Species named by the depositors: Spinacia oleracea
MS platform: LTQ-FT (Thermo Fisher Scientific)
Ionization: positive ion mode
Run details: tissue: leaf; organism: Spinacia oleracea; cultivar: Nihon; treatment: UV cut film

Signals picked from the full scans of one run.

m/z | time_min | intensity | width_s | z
793.413 | 20.41 | 1.3e5 | 13 | 3
649.339 | 20.41 | 1.1e5 | 17 | -
892.465 | 20.41 | 9.8e4 | 15 | 2
714.774 | 20.41 | 6.7e4 | 13 | 1
503.250 | 20.41 | 6.6e4 | 7 | 1
649.248 | 20.41 | 6.4e4 | 11 | -
1019.957 | 20.41 | 4.1e4 | 15 | -
691.088 | 20.41 | 3.2e4 | 18 | -
892.840 | 20.44 | 1.0e5 | 13 | -
595.395 | 20.44 | 6.2e4 | 9 | 3
1020.101 | 20.44 | 4.0e4 | 17 | -
649.977 | 20.44 | 3.3e4 | 11 | 1
235.181 | 20.47 | 1.2e5 | 14 | -
595.479 | 20.47 | 7.4e4 | 15 | -
1171.339 | 20.47 | 4.3e4 | 7 | 1
595.562 | 20.50 | 4.4e4 | 7 | -
773.216 | 20.56 | 4.0e5 | 8 | 1
651.251 | 20.59 | 4.8e4 | 10 | 1
633.241 | 20.59 | 3.4e4 | 6 | 1
803.224 | 20.66 | 1.0e7 | 8 | 1
671.184 | 20.66 | 1.2e5 | 10 | 1
431.192 | 20.66 | 1.0e5 | 8 | 1
593.246 | 20.66 | 9.6e4 | 8 | 1
1395.471 | 20.66 | 5.7e4 | 8 | -
610.273 | 20.66 | 4.3e4 | 8 | -
235.181 | 20.69 | 1.4e5 | 15 | -
1459.395 | 20.73 | 7.3e4 | 8 | 1
657.167 | 20.76 | 3.9e6 | 9 | 1
1314.337 | 20.76 | 8.1e4 | 6 | -
607.204 | 20.82 | 1.3e5 | 8 | 1
610.273 | 20.82 | 3.7e4 | 10 | -
593.245 | 20.85 | 1.1e5 | 8 | 1
685.163 | 20.92 | 3.6e4 | 6 | -
1009.285 | 20.95 | 4.1e5 | 8 | 1
235.181 | 20.95 | 1.3e5 | 12 | 1
1047.335 | 20.98 | 6.5e4 | 10 | -
569.322 | 20.98 | 5.1e4 | 8 | -
1122.289 | 20.98 | 5.0e4 | 16 | 1
1047.402 | 20.98 | 4.1e4 | 14 | -
1047.537 | 20.98 | 3.7e4 | 12 | 1
924.353 | 20.98 | 3.2e4 | 12 | 1
982.065 | 21.02 | 4.8e4 | 8 | -
1122.218 | 21.02 | 4.5e4 | 8 | -
1122.077 | 21.02 | 4.3e4 | 10 | -
982.130 | 21.02 | 4.3e4 | 8 | -
1122.147 | 21.02 | 4.2e4 | 10 | 1
1047.737 | 21.02 | 3.6e4 | 10 | -
425.093 | 21.02 | 3.3e4 | 10 | -
924.473 | 21.02 | 3.1e4 | 8 | -
607.204 | 21.05 | 2.0e5 | 10 | 1
981.940 | 21.05 | 4.3e4 | 10 | 1
924.416 | 21.05 | 4.0e4 | 12 | 1
982.188 | 21.05 | 3.1e4 | 12 | 1
751.246 | 21.08 | 1.6e5 | 8 | 1
642.241 | 21.08 | 4.2e4 | 10 | 1
651.251 | 21.12 | 1.1e5 | 8 | 1
633.241 | 21.12 | 9.1e4 | 8 | 1
668.278 | 21.12 | 6.2e4 | 8 | 1
467.159 | 21.18 | 4.3e4 | 10 | -
995.269 | 21.25 | 3.6e4 | 8 | 1
681.261 | 21.31 | 1.9e5 | 10 | 1
519.208 | 21.31 | 6.9e4 | 10 | 1
698.288 | 21.31 | 5.3e4 | 10 | -
412.218 | 21.31 | 3.5e4 | 10 | -
743.169 | 21.38 | 4.2e4 | 8 | 1
935.246 | 21.41 | 7.1e5 | 10 | 1
235.181 | 21.45 | 1.3e5 | 6 | -
425.093 | 21.54 | 4.0e4 | 10 | -
540.613 | 21.54 | 3.2e4 | 77 | -
631.225 | 21.54 | 3.2e4 | 8 | -
965.258 | 21.58 | 6.1e5 | 8 | 1
765.225 | 21.61 | 3.1e4 | 8 | -
633.240 | 21.65 | 8.7e4 | 10 | 1
935.245 | 21.68 | 1.3e6 | 10 | 1
451.218 | 21.68 | 1.4e5 | 8 | 1
235.181 | 21.68 | 1.3e5 | 18 | -
289.165 | 21.68 | 5.7e4 | 8 | 1
468.245 | 21.68 | 5.6e4 | 10 | 1
403.216 | 21.68 | 4.7e4 | 8 | 2
649.235 | 21.72 | 6.3e4 | 8 | 1
1201.387 | 21.72 | 4.8e4 | 8 | 1
627.157 | 21.75 | 8.5e4 | 8 | 1
525.182 | 21.79 | 1.7e5 | 8 | 1
542.209 | 21.79 | 1.0e5 | 8 | -
425.093 | 21.79 | 7.3e4 | 8 | -
507.172 | 21.79 | 3.3e4 | 10 | -
840.258 | 21.82 | 3.9e4 | 10 | -
965.256 | 21.92 | 2.8e6 | 8 | 1
969.181 | 21.95 | 2.0e5 | 8 | 2
969.432 | 21.95 | 2.0e5 | 8 | 1
969.930 | 21.95 | 1.1e5 | 8 | -
968.930 | 21.95 | 9.5e4 | 8 | -
671.182 | 21.98 | 4.2e6 | 9 | 1
837.248 | 21.98 | 1.5e5 | 10 | 1
1341.364 | 21.98 | 9.6e4 | 6 | 1
235.181 | 22.01 | 1.4e5 | 13 | -
958.429 | 22.01 | 1.2e5 | 9 | 2
958.179 | 22.01 | 5.7e4 | 7 | 2
593.246 | 22.04 | 7.1e4 | 8 | -
1319.415 | 22.04 | 5.7e4 | 8 | 1
649.235 | 22.08 | 1.1e6 | 8 | 1
666.262 | 22.08 | 2.0e5 | 8 | 1
937.168 | 22.08 | 6.9e4 | 8 | 2
295.093 | 22.08 | 6.7e4 | 10 | -
473.202 | 22.08 | 5.8e4 | 8 | -
943.321 | 22.08 | 3.9e4 | 8 | -
936.917 | 22.11 | 7.5e4 | 8 | 2
926.416 | 22.14 | 1.1e5 | 10 | 2
926.166 | 22.14 | 9.4e4 | 10 | 2
925.917 | 22.14 | 4.0e4 | 8 | -
1118.727 | 22.17 | 4.9e4 | 79 | 1
949.262 | 22.24 | 3.1e5 | 8 | 1
979.273 | 22.34 | 2.3e5 | 8 | 1
481.317 | 22.34 | 1.9e5 | 8 | 1
445.295 | 22.34 | 8.1e4 | 8 | 1
681.261 | 22.34 | 7.8e4 | 10 | 1
463.306 | 22.34 | 6.1e4 | 8 | 1
1009.285 | 22.34 | 4.2e4 | 8 | 1
637.214 | 22.34 | 3.8e4 | 10 | 1
519.208 | 22.34 | 3.6e4 | 10 | -
698.288 | 22.34 | 3.2e4 | 8 | -
949.262 | 22.48 | 8.0e5 | 8 | 1
235.181 | 22.48 | 1.4e5 | 34 | -
810.417 | 22.57 | 2.3e5 | 278 | -
757.184 | 22.57 | 8.4e4 | 8 | -
1069.342 | 22.61 | 4.5e4 | 8 | 1
979.271 | 22.67 | 1.9e6 | 8 | 1
235.181 | 22.67 | 1.3e5 | 14 | -
996.300 | 22.67 | 3.7e4 | 8 | 1
415.216 | 22.74 | 6.8e4 | 8 | 2
1281.579 | 22.78 | 3.0e4 | 12 | -
841.352 | 22.81 | 1.3e5 | 8 | 1
495.114 | 22.87 | 3.7e5 | 7 | 1
252.087 | 22.93 | 1.2e5 | 9 | 1
609.219 | 22.93 | 5.2e4 | 7 | 1
415.216 | 22.93 | 3.9e4 | 7 | -
803.204 | 22.96 | 5.9e5 | 13 | 1
455.192 | 22.96 | 8.3e4 | 9 | 1
724.283 | 22.96 | 3.5e4 | 7 | -
457.207 | 23.02 | 1.4e5 | 10 | 1
965.259 | 23.02 | 6.8e4 | 8 | -
492.245 | 23.02 | 4.1e4 | 8 | 1
930.406 | 23.09 | 4.0e4 | 8 | -
1240.542 | 23.09 | 3.1e4 | 10 | -
833.214 | 23.16 | 1.3e6 | 10 | 1
633.241 | 23.19 | 3.5e4 | 16 | 1
649.235 | 23.19 | 3.1e4 | 18 | 1
839.337 | 23.29 | 4.2e4 | 8 | 1
235.181 | 23.32 | 1.4e5 | 35 | -
589.192 | 23.39 | 5.5e5 | 11 | 1
1281.578 | 23.39 | 5.1e5 | 8 | 1
827.409 | 23.39 | 5.8e4 | 8 | 1
624.230 | 23.39 | 5.0e4 | 11 | 1
1298.606 | 23.39 | 4.2e4 | 8 | 1
579.208 | 23.39 | 3.8e4 | 8 | -
519.333 | 23.39 | 3.2e4 | 11 | -
1149.536 | 23.42 | 1.3e5 | 9 | 1
1083.358 | 23.42 | 8.1e4 | 9 | 1
695.365 | 23.42 | 5.5e4 | 11 | 1
979.274 | 23.42 | 5.3e4 | 10 | 1
467.159 | 23.49 | 6.7e4 | 8 | 1
591.208 | 23.53 | 7.2e4 | 8 | 1
609.219 | 23.56 | 1.5e5 | 9 | 1
622.214 | 23.56 | 3.8e4 | 16 | 1
626.246 | 23.56 | 3.2e4 | 12 | 1
235.181 | 23.65 | 1.4e5 | 13 | 1
540.613 | 23.68 | 3.9e4 | 61 | 1
448.218 | 23.77 | 8.1e4 | 10 | 1
592.204 | 23.77 | 5.7e4 | 8 | 1
269.139 | 23.77 | 3.8e4 | 10 | -
431.192 | 23.81 | 3.0e5 | 10 | 1
861.377 | 23.81 | 9.0e4 | 8 | 1
473.202 | 23.84 | 1.4e5 | 9 | 1
490.229 | 23.87 | 5.0e4 | 9 | 1
455.192 | 23.87 | 3.1e4 | 9 | -
1251.568 | 23.87 | 3.0e4 | 7 | 1
291.098 | 23.93 | 9.0e4 | 9 | -
817.220 | 23.99 | 5.3e5 | 9 | 1
553.250 | 24.02 | 4.5e4 | 8 | -
609.282 | 24.09 | 2.9e5 | 227 | 1
873.414 | 24.15 | 4.2e4 | 10 | 1
668.367 | 24.15 | 3.3e4 | 8 | -
847.229 | 24.19 | 1.9e6 | 8 | 1
622.215 | 24.19 | 4.4e4 | 10 | 1
609.219 | 24.22 | 4.6e4 | 10 | -
817.221 | 24.25 | 2.1e5 | 8 | 1
235.181 | 24.25 | 1.4e5 | 12 | -
509.130 | 24.25 | 6.0e4 | 8 | 1
235.181 | 24.32 | 1.5e5 | 81 | 1
810.918 | 24.35 | 2.0e5 | 706 | -
693.278 | 24.35 | 5.3e4 | 12 | 1
509.093 | 24.35 | 4.3e4 | 10 | 1
592.204 | 24.42 | 1.1e5 | 9 | 1
697.293 | 24.48 | 1.7e5 | 7 | 1
366.176 | 24.48 | 8.4e4 | 10 | 1
331.139 | 24.48 | 5.0e4 | 7 | -
704.241 | 24.48 | 3.9e4 | 10 | 1
495.187 | 24.51 | 4.9e4 | 10 | 1
687.214 | 24.51 | 3.5e4 | 10 | 1
1353.267 | 24.61 | 4.1e4 | 12 | 1
1370.293 | 24.61 | 3.5e4 | 14 | 1
1032.228 | 24.64 | 1.0e5 | 13 | 1
1015.201 | 24.64 | 9.7e4 | 14 | 1
823.174 | 24.64 | 6.0e4 | 13 | 1
485.109 | 24.64 | 5.4e4 | 13 | 1
655.152 | 24.64 | 3.1e4 | 10 | -
694.163 | 24.68 | 1.6e5 | 13 | 1
677.136 | 24.68 | 7.3e4 | 16 | 1
947.346 | 24.68 | 4.2e4 | 22 | 1
847.231 | 24.71 | 6.3e4 | 8 | 1
979.449 | 24.75 | 3.3e4 | 14 | 2
607.203 | 24.78 | 3.9e4 | 8 | -
691.066 | 24.99 | 4.6e4 | 17 | -
614.283 | 24.99 | 4.1e4 | 17 | -
552.855 | 24.99 | 3.4e4 | 12 | -
789.785 | 24.99 | 3.2e4 | 20 | -
789.769 | 25.02 | 3.5e4 | 12 | -
523.108 | 25.05 | 7.2e6 | 12 | 1
691.050 | 25.05 | 4.0e4 | 5 | -
614.269 | 25.05 | 3.8e4 | 12 | -
691.036 | 25.05 | 3.2e4 | 8 | -
1045.212 | 25.08 | 1.1e6 | 12 | 1
523.097 | 25.08 | 2.3e5 | 12 | 1
235.181 | 25.08 | 1.4e5 | 51 | 1
789.757 | 25.08 | 3.1e4 | 10 | -
614.296 | 25.10 | 3.0e4 | 8 | -
1131.387 | 25.13 | 3.6e4 | 18 | -
679.299 | 25.19 | 3.5e4 | 8 | 1
755.335 | 25.50 | 4.8e4 | 8 | 1
679.298 | 25.53 | 4.7e5 | 8 | 1
235.181 | 25.53 | 1.4e5 | 8 | -
1118.726 | 25.53 | 5.0e4 | 142 | -
523.146 | 25.70 | 4.7e4 | 9 | 1
507.114 | 25.75 | 4.7e5 | 8 | 1
572.265 | 25.83 | 3.8e4 | 8 | -
1145.402 | 25.89 | 4.8e4 | 13 | 1
537.124 | 25.91 | 4.9e6 | 10 | 1
1073.242 | 25.91 | 1.1e6 | 7 | 1
614.275 | 25.91 | 3.2e4 | 5 | -
235.181 | 25.94 | 1.5e5 | 49 | -
572.265 | 26.03 | 7.8e4 | 9 | 1
677.283 | 26.06 | 1.1e5 | 7 | 1
616.291 | 26.14 | 3.4e4 | 7 | -
595.131 | 26.14 | 3.2e4 | 9 | 1
762.349 | 26.20 | 5.3e4 | 7 | 1
850.365 | 26.27 | 3.6e4 | 8 | 1
540.948 | 26.27 | 3.4e4 | 29 | -
1397.626 | 26.43 | 8.4e4 | 8 | 1
765.299 | 26.52 | 8.8e4 | 10 | 1
1265.584 | 26.55 | 6.4e4 | 8 | 1
1119.730 | 26.62 | 3.4e4 | 94 | -
609.146 | 26.68 | 5.4e4 | 9 | 1
235.181 | 26.84 | 1.5e5 | 10 | 1
1265.583 | 26.91 | 4.3e5 | 10 | 1
1282.611 | 26.91 | 7.8e4 | 10 | 1
1266.086 | 26.91 | 5.5e4 | 8 | -
1103.530 | 26.91 | 4.1e4 | 8 | 1
1119.526 | 26.94 | 3.3e4 | 10 | 1
609.146 | 26.98 | 5.4e4 | 8 | 1
1133.541 | 27.08 | 2.2e5 | 8 | 1
679.370 | 27.08 | 5.2e4 | 18 | -
1150.568 | 27.08 | 4.8e4 | 8 | 1
825.429 | 27.08 | 3.6e4 | 8 | 1
1367.616 | 27.24 | 4.0e4 | 9 | 1
540.948 | 27.30 | 4.0e4 | 95 | -
932.783 | 27.40 | 7.0e4 | 16 | -
932.927 | 27.40 | 5.2e4 | 18 | -
1087.577 | 27.40 | 4.2e4 | 13 | 3
932.497 | 27.43 | 9.8e4 | 15 | -
1235.574 | 27.43 | 6.5e4 | 9 | 1
932.639 | 27.46 | 9.0e4 | 15 | -
932.353 | 27.46 | 7.3e4 | 11 | -
932.210 | 27.46 | 4.4e4 | 15 | 1
521.093 | 27.60 | 3.3e6 | 10 | 1
1041.181 | 27.60 | 5.9e5 | 10 | 1
691.057 | 27.63 | 3.4e4 | 12 | -
614.275 | 27.63 | 3.1e4 | 7 | -
235.181 | 27.66 | 1.5e5 | 13 | 1
1235.574 | 27.85 | 1.5e5 | 7 | 1
235.181 | 28.04 | 1.4e5 | 7 | -
600.296 | 28.04 | 3.1e4 | 15 | 1
1103.530 | 28.07 | 6.2e4 | 8 | 1
505.098 | 28.43 | 3.6e5 | 8 | 1
1039.203 | 28.48 | 3.7e4 | 8 | 1
535.109 | 28.54 | 1.5e6 | 10 | 1
1069.211 | 28.54 | 2.9e5 | 7 | 1
235.181 | 28.57 | 1.3e5 | 10 | 1
823.377 | 28.57 | 5.2e4 | 20 | 1
593.115 | 28.60 | 4.0e4 | 8 | 1
344.150 | 28.89 | 4.5e4 | 11 | 1
968.950 | 28.98 | 4.4e4 | 15 | -
600.296 | 29.01 | 2.2e5 | 9 | 1
969.552 | 29.01 | 1.2e5 | 18 | -
969.150 | 29.01 | 9.3e4 | 18 | 1
807.793 | 29.04 | 2.5e5 | 16 | 3
808.294 | 29.04 | 2.4e5 | 16 | -
808.628 | 29.04 | 7.4e4 | 15 | -
807.960 | 29.07 | 3.3e5 | 16 | 1
969.351 | 29.07 | 1.1e5 | 20 | 1
692.680 | 29.07 | 3.1e4 | 13 | -
807.626 | 29.10 | 8.7e4 | 16 | -
969.752 | 29.10 | 8.3e4 | 20 | 1
235.181 | 29.13 | 1.6e5 | 87 | -
969.951 | 29.13 | 5.1e4 | 16 | -
811.920 | 29.13 | 4.0e4 | 516 | -
844.143 | 29.16 | 1.2e5 | 19 | 3
844.310 | 29.19 | 1.9e5 | 19 | 3
843.976 | 29.19 | 4.0e4 | 19 | -
1013.172 | 29.23 | 6.6e4 | 17 | -
1012.971 | 29.23 | 6.5e4 | 19 | -
1013.572 | 29.23 | 4.0e4 | 19 | -
1013.373 | 29.26 | 4.6e4 | 21 | -
1012.771 | 29.29 | 4.1e4 | 21 | 1
607.131 | 29.54 | 3.8e4 | 8 | 1
669.146 | 29.88 | 1.1e5 | 9 | 1
235.181 | 30.01 | 1.5e5 | 39 | -
1045.369 | 30.04 | 4.7e4 | 14 | -
1044.767 | 30.04 | 3.6e4 | 13 | 1
1045.568 | 30.07 | 3.4e4 | 14 | -
1045.167 | 30.10 | 5.5e4 | 16 | -
1044.967 | 30.10 | 4.8e4 | 16 | -
699.157 | 30.16 | 5.5e5 | 9 | 1
377.042 | 30.28 | 3.7e4 | 788 | 1
810.918 | 30.73 | 2.4e5 | 971 | -
235.181 | 31.10 | 1.2e5 | 16 | -
713.173 | 31.16 | 1.7e5 | 9 | 1
793.388 | 31.22 | 3.9e4 | 7 | 1
235.181 | 31.25 | 1.6e5 | 15 | -
993.358 | 31.28 | 1.9e5 | 17 | 1
993.158 | 31.31 | 2.9e5 | 15 | 1
992.957 | 31.31 | 2.5e5 | 17 | 1
992.757 | 31.31 | 1.7e5 | 17 | 1
993.559 | 31.31 | 1.2e5 | 17 | -
992.557 | 31.31 | 7.5e4 | 15 | -
1240.946 | 31.34 | 4.9e4 | 15 | -
683.162 | 31.53 | 7.1e4 | 10 | 1
235.181 | 31.78 | 1.3e5 | 9 | -
828.424 | 31.81 | 4.0e4 | 9 | 1
1004.827 | 32.16 | 8.3e4 | 18 | 1
1004.326 | 32.19 | 1.5e5 | 20 | 1
1004.075 | 32.19 | 1.5e5 | 18 | 2
1003.824 | 32.22 | 6.5e4 | 18 | -
803.461 | 32.22 | 4.3e4 | 16 | 1
803.662 | 32.22 | 3.8e4 | 20 | -
803.862 | 32.26 | 3.8e4 | 22 | -
667.131 | 32.42 | 4.3e4 | 10 | 1
811.419 | 32.61 | 1.1e5 | 821 | -
522.356 | 32.73 | 5.2e4 | 62 | -
697.141 | 32.76 | 2.4e5 | 11 | 1
540.948 | 32.85 | 6.1e4 | 340 | -
810.416 | 32.88 | 2.9e5 | 972 | -
235.181 | 32.97 | 1.5e5 | 31 | 1
649.344 | 33.04 | 2.8e5 | 10 | 1
666.371 | 33.04 | 1.1e5 | 10 | 1
631.334 | 33.04 | 5.7e4 | 10 | 1
316.285 | 33.07 | 5.5e4 | 8 | 1
235.181 | 33.38 | 1.6e5 | 41 | 1
649.344 | 33.66 | 5.5e5 | 10 | 1
666.371 | 33.66 | 1.7e5 | 10 | 1
487.291 | 33.66 | 3.8e4 | 10 | 1
711.157 | 33.82 | 5.2e4 | 10 | 1
681.146 | 34.20 | 7.8e4 | 10 | 1
1276.674 | 34.33 | 3.4e4 | 10 | 2
1276.924 | 34.36 | 4.2e4 | 12 | 2
839.429 | 34.68 | 6.1e4 | 10 | 1
825.392 | 34.68 | 3.5e4 | 33 | 1
235.181 | 34.91 | 1.5e5 | 42 | 1
336.290 | 34.94 | 6.2e4 | 10 | 1
395.243 | 35.78 | 7.3e4 | 9 | 1
592.334 | 35.78 | 4.6e4 | 9 | 1
322.274 | 35.85 | 3.3e4 | 10 | -
541.282 | 35.88 | 3.0e4 | 55 | -
1092.320 | 36.05 | 1.7e5 | 13 | 1
1092.069 | 36.05 | 1.2e5 | 13 | 2
1092.822 | 36.05 | 1.1e5 | 13 | 1
1091.819 | 36.05 | 5.6e4 | 13 | -
1455.423 | 36.05 | 5.3e4 | 13 | 3
811.920 | 36.05 | 4.2e4 | 108 | -
677.375 | 36.29 | 1.5e6 | 12 | 1
694.402 | 36.29 | 2.9e5 | 12 | 1
659.366 | 36.29 | 2.3e5 | 12 | 1
1353.748 | 36.29 | 1.0e5 | 8 | 1
515.322 | 36.29 | 9.5e4 | 12 | 1
497.312 | 36.29 | 7.3e4 | 12 | 1
353.269 | 36.29 | 4.4e4 | 12 | 1
1370.774 | 36.29 | 4.3e4 | 10 | 1
1285.653 | 36.29 | 3.7e4 | 12 | 1
809.397 | 36.36 | 1.2e5 | 27 | -
235.181 | 36.39 | 1.7e5 | 41 | -
1232.361 | 36.43 | 9.7e4 | 13 | 3
823.377 | 36.43 | 9.0e4 | 30 | 1
487.291 | 36.86 | 5.9e4 | 10 | 1
469.280 | 36.86 | 5.4e4 | 10 | 1
694.402 | 36.96 | 3.9e5 | 13 | 1
677.356 | 36.96 | 8.3e4 | 13 | 1
1370.774 | 36.96 | 8.1e4 | 9 | 1
677.375 | 36.99 | 2.0e6 | 13 | 1
253.086 | 36.99 | 2.0e6 | 14 | 1
1353.747 | 36.99 | 2.8e5 | 9 | 1
515.322 | 36.99 | 2.5e5 | 11 | 1
